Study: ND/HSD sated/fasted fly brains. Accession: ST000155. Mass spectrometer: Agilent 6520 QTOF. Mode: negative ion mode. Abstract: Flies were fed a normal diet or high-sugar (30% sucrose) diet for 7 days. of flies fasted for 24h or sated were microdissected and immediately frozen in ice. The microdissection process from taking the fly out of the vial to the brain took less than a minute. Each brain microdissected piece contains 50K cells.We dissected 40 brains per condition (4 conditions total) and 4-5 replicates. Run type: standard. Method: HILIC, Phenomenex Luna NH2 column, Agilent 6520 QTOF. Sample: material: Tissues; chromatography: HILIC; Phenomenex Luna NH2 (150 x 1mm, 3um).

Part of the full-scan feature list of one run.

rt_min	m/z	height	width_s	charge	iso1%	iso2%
24.18	508.814	5.7e2	17	-	-	-
24.20	477.844	4.8e2	6	-	-	-
24.22	577.820	5.7e2	27	-	-	-
24.23	596.778	5.6e2	10	-	-	-
24.27	257.926	9.1e2	12	-	-	-
24.27	350.857	7.9e2	5	-	-	-
24.27	259.922	7.7e2	43	-	-	-
24.27	116.963	7.5e2	57	-	-	-
24.27	408.877	7.0e2	11	-	-	-
24.27	630.790	5.9e2	13	-	-	-
24.28	390.869	9.4e2	11	-	-	-
24.28	157.123	8.8e2	27	-	-	-
24.28	138.938	8.3e2	13	-	-	-
24.28	477.835	7.3e2	6	-	-	-
24.28	348.860	5.9e2	54	-	-	-
24.28	283.264	5.6e2	35	-	-	-
24.28	706.993	5.4e2	11	-	-	-
24.28	314.902	4.8e2	9	-	-	-
24.28	165.136	4.8e2	26	-	-	-
24.30	492.801	8.6e2	85	-	-	-
24.30	252.922	5.5e2	5	-	-	-
24.30	638.775	4.6e2	5	-	-	-
24.32	432.831	1.1e3	64	-	-	-
24.32	272.879	1.0e3	9	-	-	-
24.32	330.847	9.3e2	75	-	-	-
24.32	455.836	6.3e2	31	-	-	-
24.32	338.988	5.2e2	9	-	-	-
24.32	596.794	4.9e2	16	-	-	-
24.32	997.015	4.8e2	34	-	-	-
24.32	399.863	4.7e2	19	-	-	-
24.33	168.963	6.2e2	16	-	-	-
24.33	372.967	4.7e2	23	-	-	-
24.35	984.002	5.1e2	24	-	-	-
24.35	175.955	4.5e2	8	-	-	-
24.37	289.910	5.9e2	14	-	-	-
24.37	121.131	5.1e2	27	-	-	-
24.37	516.794	4.7e2	16	-	-	-
24.37	1031.984	4.7e2	22	-	-	-
24.38	253.020	9.2e2	23	-	-	-
24.38	533.812	9.0e2	45	-	-	-
24.38	458.829	8.7e2	40	-	-	-
24.38	440.872	7.4e2	78	-	-	-
24.38	208.068	5.7e2	8	-	-	-
24.38	577.814	4.8e2	9	-	-	-
24.40	171.138	5.9e2	24	-	-	-
24.40	734.762	4.9e2	6	-	-	-
24.42	415.872	8.4e2	38	-	-	-
24.42	285.050	7.4e2	32	-	-	-
24.42	554.816	5.8e2	15	-	-	-
24.43	691.977	9.3e2	19	-	-	-
24.43	114.927	9.2e2	24	-	-	-
24.43	630.778	4.9e2	7	-	-	-
24.45	196.905	1.2e3	41	-	-	-
24.45	255.232	1.0e3	12	-	-	-
24.45	150.942	6.6e2	17	-	-	-
24.45	416.870	6.6e2	28	-	-	-
24.45	613.786	6.2e2	62	-	-	-
24.45	143.108	4.8e2	36	-	-	-
24.47	197.040	1.1e3	43	-	-	-
24.47	272.882	9.8e2	32	-	-	-
24.47	477.841	9.4e2	44	-	-	-
24.47	155.061	7.9e2	32	-	-	-
24.47	285.098	7.7e2	19	-	-	-
24.47	408.881	5.5e2	10	-	-	-
24.47	345.015	5.2e2	29	-	-	-
24.47	313.900	4.8e2	19	-	-	-
24.47	174.058	4.7e2	15	-	-	-
24.50	431.836	1.2e3	48	-	-	-
24.50	272.879	1.1e3	10	-	-	-
24.50	330.901	1.0e3	8	-	-	-
24.50	318.889	8.0e2	50	-	-	-
24.50	252.923	6.7e2	23	-	-	-
24.50	374.854	6.7e2	8	-	-	-
24.50	208.072	6.5e2	18	-	-	-
24.50	614.783	5.1e2	63	-	-	-
24.52	595.775	6.7e2	37	-	-	-
24.52	260.920	6.3e2	14	-	-	-
24.52	350.861	5.4e2	10	-	-	-
24.52	249.026	5.1e2	14	-	-	-
24.52	155.096	4.6e2	22	-	-	-
24.53	177.040	5.9e2	19	-	-	-
24.53	517.844	4.5e2	9	-	-	-
24.55	578.817	1.0e3	75	-	-	-
24.55	212.915	9.5e2	23	-	-	-
24.55	458.828	7.3e2	57	-	-	-
24.55	638.788	5.7e2	11	-	-	-
24.57	630.790	5.9e2	11	-	-	-
24.58	348.855	5.2e2	6	-	-	-
24.60	194.904	1.1e3	17	-	-	-
24.60	984.007	4.8e2	14	-	-	-
24.62	255.233	7.6e2	29	-	-	-
24.62	270.930	6.9e2	26	-	-	-
24.62	554.811	6.0e2	8	-	-	-
24.62	168.965	5.4e2	12	-	-	-
24.63	612.785	1.2e3	114	-	-	-
24.63	209.937	5.2e2	11	-	-	-
24.65	550.765	1.1e3	14	-	-	-
24.65	330.900	9.3e2	13	-	-	-
24.65	295.892	5.5e2	13	-	-	-
24.67	260.917	5.4e2	8	-	-	-
24.68	314.889	6.7e2	6	-	-	-
24.68	253.022	6.6e2	9	-	-	-
24.72	313.903	4.9e2	4	-	-	-
24.73	212.911	8.4e2	7	-	-	-
24.73	366.888	8.3e2	33	-	-	-
24.75	408.877	5.7e2	6	-	-	-
24.77	518.849	9.2e2	65	-	-	-
24.77	330.847	7.6e2	10	-	-	-
24.80	194.937	7.6e2	10	-	-	-
24.80	285.045	5.6e2	7	-	-	-
24.80	807.984	4.6e2	8	-	-	-
24.82	612.790	7.7e2	13	-	-	-
24.82	157.123	6.1e2	26	-	-	-
24.87	186.972	8.8e2	6	-	-	-
24.87	638.776	5.3e2	17	-	-	-
24.88	312.984	7.6e2	9	-	-	-
24.90	276.875	6.2e2	10	-	-	-
24.90	285.050	5.7e2	8	-	-	-
24.90	517.849	4.7e2	15	-	-	-
24.92	629.748	4.8e2	21	-	-	-
24.93	365.891	5.1e2	16	-	-	-
24.95	500.840	4.5e2	37	-	-	-
24.97	212.915	7.6e2	8	-	-	-
24.98	983.996	6.0e2	60	-	-	-
24.98	734.770	4.9e2	50	-	-	-
25.00	455.835	5.8e2	11	-	-	-
25.02	257.925	8.4e2	29	-	-	-
25.03	283.263	5.3e2	5	-	-	-
25.05	348.859	5.6e2	10	-	-	-
25.05	708.775	5.1e2	53	-	-	-
25.07	577.812	5.6e2	11	-	-	-
25.08	252.926	8.3e2	13	-	-	-
25.10	194.908	1.1e3	9	-	-	-
25.10	253.022	6.5e2	21	-	-	-
25.10	350.859	5.4e2	9	-	-	-
25.10	271.882	4.8e2	21	-	-	-
25.10	211.918	4.8e2	10	-	-	-
25.12	155.062	8.2e2	45	-	-	-
25.12	630.792	6.0e2	18	-	-	-
25.12	209.934	4.9e2	8	-	-	-
25.12	332.900	4.7e2	12	-	-	-
25.13	553.815	8.4e2	19	-	-	-
25.13	352.996	6.0e2	17	-	-	-
25.13	807.991	5.7e2	45	-	-	-
25.13	121.131	5.1e2	49	-	-	-
25.13	345.014	4.9e2	13	-	-	-
25.15	330.905	1.0e3	16	-	-	-
25.15	312.985	9.3e2	13	-	-	-
25.15	968.001	8.0e2	115	-	-	-
25.15	442.867	7.1e2	28	-	-	-
25.15	458.834	6.4e2	14	-	-	-
25.15	283.265	6.0e2	7	-	-	-
25.15	295.891	6.0e2	17	-	-	-
25.15	554.817	5.6e2	7	-	-	-
25.15	399.864	5.2e2	19	-	-	-
25.15	577.822	4.8e2	20	-	-	-
25.17	533.813	1.1e3	70	-	-	-
25.17	259.923	8.3e2	13	-	-	-
25.17	390.866	7.8e2	33	-	-	-
25.17	276.877	7.3e2	26	-	-	-
25.17	289.910	5.0e2	9	-	-	-
25.17	997.012	4.9e2	35	-	-	-
25.18	257.923	1.0e3	10	-	-	-
25.18	287.911	9.8e2	49	-	-	-
25.18	595.776	7.0e2	17	-	-	-
25.20	285.047	8.1e2	20	-	-	-
25.20	116.963	7.7e2	46	-	-	-
25.20	416.874	5.8e2	30	-	-	-
25.20	252.922	5.8e2	12	-	-	-
25.20	596.785	5.5e2	29	-	-	-
25.20	295.886	4.8e2	8	-	-	-
25.22	212.913	1.0e3	20	-	-	-
25.22	318.888	7.7e2	29	-	-	-
25.22	579.815	5.7e2	55	-	-	-
25.23	168.964	5.6e2	26	-	-	-
25.23	165.137	4.6e2	25	-	-	-
25.23	94.981	4.6e2	11	-	-	-
25.25	399.861	7.4e2	6	-	-	-
25.25	338.986	4.8e2	20	-	-	-
25.25	174.061	4.5e2	10	-	-	-
25.27	408.826	5.6e2	11	-	-	-
25.27	275.884	5.2e2	19	-	-	-
25.27	350.856	5.1e2	19	-	-	-
25.28	157.126	9.6e2	34	-	-	-
25.28	690.758	5.9e2	48	-	-	-
25.28	283.262	4.9e2	7	-	-	-
25.30	194.941	9.1e2	8	-	-	-
25.30	440.869	6.8e2	10	-	-	-
25.30	285.098	6.7e2	37	-	-	-
25.30	554.812	6.6e2	25	-	-	-
25.30	595.779	6.5e2	12	-	-	-
25.30	638.786	5.7e2	11	-	-	-
25.30	177.041	5.3e2	26	-	-	-
25.32	578.815	1.0e3	125	-	-	-
25.32	628.742	7.5e2	4	-	-	-
25.32	193.054	7.0e2	30	-	-	-
25.32	373.861	6.7e2	22	-	-	-
25.32	551.791	5.5e2	10	-	-	-
25.33	194.934	9.6e2	7	-	-	-
25.33	330.848	8.2e2	40	-	-	-
